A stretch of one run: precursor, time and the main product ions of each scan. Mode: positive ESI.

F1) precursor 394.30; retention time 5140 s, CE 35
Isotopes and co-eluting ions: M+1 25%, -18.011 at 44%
abundant [over 33%]: 376.1675 341.2006 345.2971. less abundant [8 to 33%]: 363.1041 176.1173 377.4361 150.8803 197.0512 232.1362 337.2062 359.1201. low abundance [up to 8%]: 366.9855 309.3566 228.2519.

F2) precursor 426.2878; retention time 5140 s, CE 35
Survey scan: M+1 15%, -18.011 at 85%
abundant [over 33%]: 408.2370. low abundance [up to 8%]: 345.2921 194.9447 409.2572 189.1123 411.2315 291.1342.

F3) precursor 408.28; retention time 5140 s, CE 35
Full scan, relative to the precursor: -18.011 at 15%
abundant [over 33%]: 390.2374 323.3970 341.2421. less abundant [8 to 33%]: 355.2035 265.2495 271.1420 359.1694. low abundance [up to 8%]: 391.0710 349.6607 318.9577 244.8753 134.1475 187.0955 118.9987.

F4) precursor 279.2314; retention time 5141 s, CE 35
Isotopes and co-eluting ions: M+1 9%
abundant [over 33%]: 261.1638 243.1771. less abundant [8 to 33%]: 223.1087 164.8559 209.2023 122.9515 237.0690 94.9022 136.9857 108.9139 177.0893 161.1914. low abundance [up to 8%]: 215.0607 149.1483.

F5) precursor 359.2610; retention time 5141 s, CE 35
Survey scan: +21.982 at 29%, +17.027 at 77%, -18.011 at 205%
abundant [over 33%]: 341.2078. less abundant [8 to 33%]: 265.1681 251.2152 315.2706. low abundance [up to 8%]: 323.0693.

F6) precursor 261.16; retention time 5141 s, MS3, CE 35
abundant [over 33%]: 243.2990 171.1362 233.3151. less abundant [8 to 33%]: 203.2514 201.1521 163.1967 135.1582 187.2250 165.1193 159.1697 149.2059.

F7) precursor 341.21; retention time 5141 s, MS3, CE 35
abundant [over 33%]: 323.2433 233.0776. less abundant [8 to 33%]: 251.3817 187.1383 285.2877 135.2280 313.3951 143.0506 259.1347 271.2054 246.9414 203.1422 278.8850. low abundance [up to 8%]: 101.8696.

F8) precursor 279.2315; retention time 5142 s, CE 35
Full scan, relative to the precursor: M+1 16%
abundant [over 33%]: 261.2961 243.1679. less abundant [8 to 33%]: 223.2549 179.1178 122.9151 195.2155 204.7981 95.0447 167.0002. low abundance [up to 8%]: 209.0410 155.1205 221.2040 136.9204 197.0790.

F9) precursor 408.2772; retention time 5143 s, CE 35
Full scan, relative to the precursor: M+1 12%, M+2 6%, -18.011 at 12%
abundant [over 33%]: 341.4078 390.2035 390.9573 323.2698 373.0934. less abundant [8 to 33%]: 359.0837 318.8860 337.2237 191.1381 343.3115 257.1503 377.2797 263.8482. low abundance [up to 8%]: 279.3282.

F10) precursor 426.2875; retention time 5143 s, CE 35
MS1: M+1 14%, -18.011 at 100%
abundant [over 33%]: 408.2927. less abundant [8 to 33%]: 357.3962 409.2703 411.2027 380.6894. low abundance [up to 8%]: 395.4872 410.4087 403.7690 297.9526 339.4178 296.2064 176.8883 352.1479 277.3068.

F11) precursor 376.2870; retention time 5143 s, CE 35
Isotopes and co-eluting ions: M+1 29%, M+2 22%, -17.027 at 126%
abundant [over 33%]: 341.1852. less abundant [8 to 33%]: 359.2111 358.2675. low abundance [up to 8%]: 329.9949 310.8550 260.3000 335.2377 332.1580 345.1905 348.3417.

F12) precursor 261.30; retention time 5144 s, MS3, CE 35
abundant [over 33%]: 243.1317. less abundant [8 to 33%]: 233.2310 149.0697 173.2480 177.1272 219.1510 159.1482 215.0920. low abundance [up to 8%]: 163.0299 205.2187 132.9769 94.9791.

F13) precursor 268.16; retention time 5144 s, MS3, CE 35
abundant [over 33%]: 212.0586. less abundant [8 to 33%]: 252.2300.

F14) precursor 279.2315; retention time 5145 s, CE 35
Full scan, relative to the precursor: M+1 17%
abundant [over 33%]: 261.1904 243.1265. less abundant [8 to 33%]: 165.0701 123.1003 223.1550 195.1748 151.0052 109.0280 177.0048 204.9066 209.2376 196.9359 179.0765. low abundance [up to 8%]: 218.9723.

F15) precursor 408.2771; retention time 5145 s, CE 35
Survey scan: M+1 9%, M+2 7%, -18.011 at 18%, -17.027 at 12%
abundant [over 33%]: 341.2497 390.3933 391.3615. less abundant [8 to 33%]: 323.0545 217.1862 261.2935 302.0657 130.8894 337.3355 371.9358 345.3882 359.0652 367.2789 144.8675.

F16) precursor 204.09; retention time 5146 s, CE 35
abundant [over 33%]: 143.9863 167.9131 125.9096 186.0739 113.9816. less abundant [8 to 33%]: 137.9216 156.0242. low abundance [up to 8%]: 149.9633 126.8700 162.1491 145.0695.

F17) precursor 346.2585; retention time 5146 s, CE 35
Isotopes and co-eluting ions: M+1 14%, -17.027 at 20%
abundant [over 33%]: 328.1212 329.0683. less abundant [8 to 33%]: 279.3005 205.2521 251.2630 316.2530 297.1042 226.8977 315.1981 238.2315 123.0953 270.0273 235.2953 249.7488.

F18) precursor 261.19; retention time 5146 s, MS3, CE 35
abundant [over 33%]: 243.2451. less abundant [8 to 33%]: 233.1539 215.3059 173.1882 120.9061 201.0514. low abundance [up to 8%]: 148.8802 175.0306 144.9154 147.3847 195.2677 165.1303 224.9449 161.3763.

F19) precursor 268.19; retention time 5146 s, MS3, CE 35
abundant [over 33%]: 212.1357.

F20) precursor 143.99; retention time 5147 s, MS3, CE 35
abundant [over 33%]: 125.9921.

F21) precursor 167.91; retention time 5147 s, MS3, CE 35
abundant [over 33%]: 125.9760 109.9177. less abundant [8 to 33%]: 150.0094 138.0715 127.0055 107.9847. low abundance [up to 8%]: 81.9233 99.0646.

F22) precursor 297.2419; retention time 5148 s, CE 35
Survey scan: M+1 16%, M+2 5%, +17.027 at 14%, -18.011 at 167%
abundant [over 33%]: 279.2195. less abundant [8 to 33%]: 261.0390. low abundance [up to 8%]: 239.1925 243.1312 182.9677 237.0316 225.1319 197.0095.

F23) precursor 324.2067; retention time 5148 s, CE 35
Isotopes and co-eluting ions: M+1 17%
abundant [over 33%]: 268.2294. low abundance [up to 8%]: 212.2356.

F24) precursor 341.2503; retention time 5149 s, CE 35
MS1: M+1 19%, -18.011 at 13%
abundant [over 33%]: 325.3528. less abundant [8 to 33%]: 324.6883 307.1926. low abundance [up to 8%]: 247.0079.

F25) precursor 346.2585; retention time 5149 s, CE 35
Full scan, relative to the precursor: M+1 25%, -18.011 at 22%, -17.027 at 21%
abundant [over 33%]: 328.3218 310.2206 233.2358 293.2885 329.1188 217.2476 232.0353. less abundant [8 to 33%]: 297.1001 269.1939 311.1918 251.0526 315.1218 211.0300 230.2361.

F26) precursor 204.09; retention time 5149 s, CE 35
abundant [over 33%]: 143.8895 167.9100 113.9885 125.9153 186.0076. less abundant [8 to 33%]: 137.9529 95.9022 155.9591 145.0299. low abundance [up to 8%]: 150.0018 162.0483 127.0528.

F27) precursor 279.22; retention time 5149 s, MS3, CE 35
abundant [over 33%]: 261.2902 243.2895. less abundant [8 to 33%]: 182.8445 209.2035 109.0601 202.9349 237.2430 221.1627 137.0083 121.0587 173.0920 94.9432 270.2598 147.2210.

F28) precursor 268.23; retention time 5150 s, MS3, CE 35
abundant [over 33%]: 212.1043. less abundant [8 to 33%]: 252.0983.

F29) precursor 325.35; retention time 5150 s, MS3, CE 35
abundant [over 33%]: 307.2424. less abundant [8 to 33%]: 207.2201 128.9355 247.4838 165.3779. low abundance [up to 8%]: 211.6109 249.2704 131.0284.

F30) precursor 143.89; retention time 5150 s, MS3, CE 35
abundant [over 33%]: 125.9848.

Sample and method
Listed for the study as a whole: food metagenome, blank sample
Acquired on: LTQ-FT (Thermo Fisher Scientific)
This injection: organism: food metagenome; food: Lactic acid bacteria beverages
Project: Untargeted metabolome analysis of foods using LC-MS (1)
